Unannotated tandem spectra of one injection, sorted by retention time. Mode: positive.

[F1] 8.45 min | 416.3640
416.3645/77.1 191.1062/41.5
164.0830/8.1 152.0832/13.2
151.0752/100.0 150.0673/32.4

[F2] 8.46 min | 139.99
139.9877/3.3 126.9677/2.2
123.0919/4.9 123.0556/3.1
122.0714/24.1 116.9721/100.0

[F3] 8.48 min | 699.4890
699.4871/20.0 669.4778/100.0
554.4492/8.7 457.2662/6.8
427.2535/39.0 409.2420/2.4
395.2647/4.2 373.2832/2.6
369.2481/2.6 287.1950/6.4
286.2095/4.5 120.0033/2.5

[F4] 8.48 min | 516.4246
499.3613/2.4 440.7764/3.0
411.3463/82.5 383.3143/14.5
355.2841/4.3 288.1990/2.5
271.1898/5.1 267.2666/4.0
243.1594/25.0 215.1275/100.0
132.9804/2.5 127.1120/5.8
123.1172/4.7 111.1173/2.7
109.1015/13.4

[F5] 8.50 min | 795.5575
795.5579/70.9 523.3234/100.0
497.3076/15.6 495.2919/6.5
339.2889/7.8 301.0890/9.0

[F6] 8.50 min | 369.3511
369.3509/98.7 287.2732/18.0
259.2413/17.6 243.2106/20.8
215.1792/26.1 203.1793/21.2
189.1637/22.0 175.1480/41.9
161.1324/92.9 149.1322/34.3
147.1167/100.0 135.1167/62.8
133.1010/21.3 123.1169/27.8
121.1012/25.1 109.1014/57.7
107.0859/17.5 105.0703/17.7

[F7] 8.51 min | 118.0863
118.0864/100.0 115.9643/1.0
101.0601/5.0 100.1124/15.0
100.0765/1.5

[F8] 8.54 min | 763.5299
763.5402/100.0 695.5049/1.1
523.3243/7.5 521.3080/17.7
509.3077/7.4 507.2871/1.5
497.3101/1.5 495.2921/8.0
483.2924/16.9 481.2757/7.6
353.2292/4.3 351.2141/3.3
337.2727/1.8 325.2718/1.1
299.2559/1.9 127.0387/0.9
123.1161/0.7 121.1007/0.7

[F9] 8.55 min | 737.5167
737.5190/100.0 702.5920/2.5
512.9489/2.5 509.3089/8.7
497.3088/12.4 495.2961/7.0
483.2914/8.1 481.2761/23.2
469.2762/17.2 467.2554/3.3
411.3639/4.1 239.1021/2.3
127.1497/1.9 113.0084/2.0

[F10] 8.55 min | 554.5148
282.2787/12.0 264.2682/100.0
252.2683/26.5 135.1167/2.0
121.1013/2.5

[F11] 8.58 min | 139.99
139.9879/2.9 126.9678/2.4
123.0917/8.2 123.0554/3.4
122.0714/33.0 116.9721/100.0
111.0919/3.3

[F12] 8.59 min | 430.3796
430.3800/87.3 205.1221/17.0
177.0912/2.8 166.0940/5.0
165.0909/100.0 164.0831/55.6
136.0884/2.8

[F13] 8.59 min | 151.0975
151.0977/100.0 134.0710/9.8
133.1012/2.7 124.0869/15.5
123.0800/3.3 111.0793/63.7
110.0715/46.8 109.1013/3.2
109.0763/9.4 109.0649/4.8
107.0858/12.4 105.0700/3.0

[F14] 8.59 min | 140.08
140.0817/52.8 123.0918/9.0
123.0553/3.4 122.0714/36.6
116.9720/100.0 112.0869/2.1
111.0918/3.3

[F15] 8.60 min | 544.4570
447.3477/2.9 411.3461/92.5
383.3150/52.8 355.2837/68.4
327.2523/100.0 299.2209/62.2
271.1898/4.7 211.2049/12.3
183.1741/28.9 173.1171/2.4
165.1638/3.5 155.1429/59.1
137.1323/14.8 127.1117/60.0
123.1170/10.0 111.1171/4.0
109.1014/41.5

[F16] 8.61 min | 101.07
101.1077/41.1 101.0792/18.5
101.0713/100.0 101.0349/47.6

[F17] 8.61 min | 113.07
113.1075/100.0 113.0903/75.5
113.0836/14.4 113.0712/70.0
113.0601/16.2

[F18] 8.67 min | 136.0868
136.0868/100.0 121.0885/1.4
121.0645/1.0 119.0604/6.0
109.0763/27.4 109.0111/2.3
107.0610/1.5

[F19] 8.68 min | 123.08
123.0794/100.0 118.8340/2.9

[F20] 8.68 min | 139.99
139.9882/2.9 123.0920/10.9
123.0553/3.4 122.0714/39.7
116.9721/100.0 111.0919/3.2
100.0634/2.1

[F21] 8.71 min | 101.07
101.1076/45.0 101.0792/23.2
101.0713/100.0 101.0349/62.6

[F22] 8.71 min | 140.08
140.0817/64.7 123.0918/13.7
123.0557/4.1 122.0714/38.0
116.9720/100.0 111.0918/2.6

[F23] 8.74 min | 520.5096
282.2786/12.9 264.2682/100.0
252.2682/11.6

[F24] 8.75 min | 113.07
113.1074/100.0 113.0904/81.6
113.0837/17.5 113.0713/63.8
113.0599/13.3

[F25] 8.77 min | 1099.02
561.5040/79.7 560.5008/100.0

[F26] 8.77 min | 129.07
112.0953/100.0 111.0917/10.2
111.0806/5.6 101.0713/2.6

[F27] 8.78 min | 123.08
123.0793/100.0 108.0563/3.2
106.0656/2.1

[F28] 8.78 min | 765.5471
765.5468/100.0 684.3696/2.9
523.3247/19.0 511.3194/3.3
509.3097/17.4 497.3078/14.7
495.2899/9.5 483.2933/17.2
469.2751/3.7 368.9495/3.0
243.0801/2.9 181.2217/2.3
154.0107/2.5

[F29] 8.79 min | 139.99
123.0918/11.8 123.0555/4.2
122.0714/38.0 116.9721/100.0
111.0921/4.4

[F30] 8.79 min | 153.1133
153.1134/63.1 136.0869/28.1
135.9700/2.8 135.1168/3.9
126.1025/2.6 117.9598/5.0
112.0872/100.0 112.0359/2.2
111.0919/21.9 111.0799/7.3
110.0716/16.1 109.1014/3.0
109.0763/2.9 107.0858/2.6
101.0110/4.1

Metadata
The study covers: Homo sapiens, Felis catus
Acquired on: qExactive
Study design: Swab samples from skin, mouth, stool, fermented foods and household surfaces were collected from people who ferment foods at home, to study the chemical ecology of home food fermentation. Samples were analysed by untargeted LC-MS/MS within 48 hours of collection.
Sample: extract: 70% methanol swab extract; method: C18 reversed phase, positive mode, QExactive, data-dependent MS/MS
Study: Fermentation Festival Samples GNPS
Tags: Fermentation
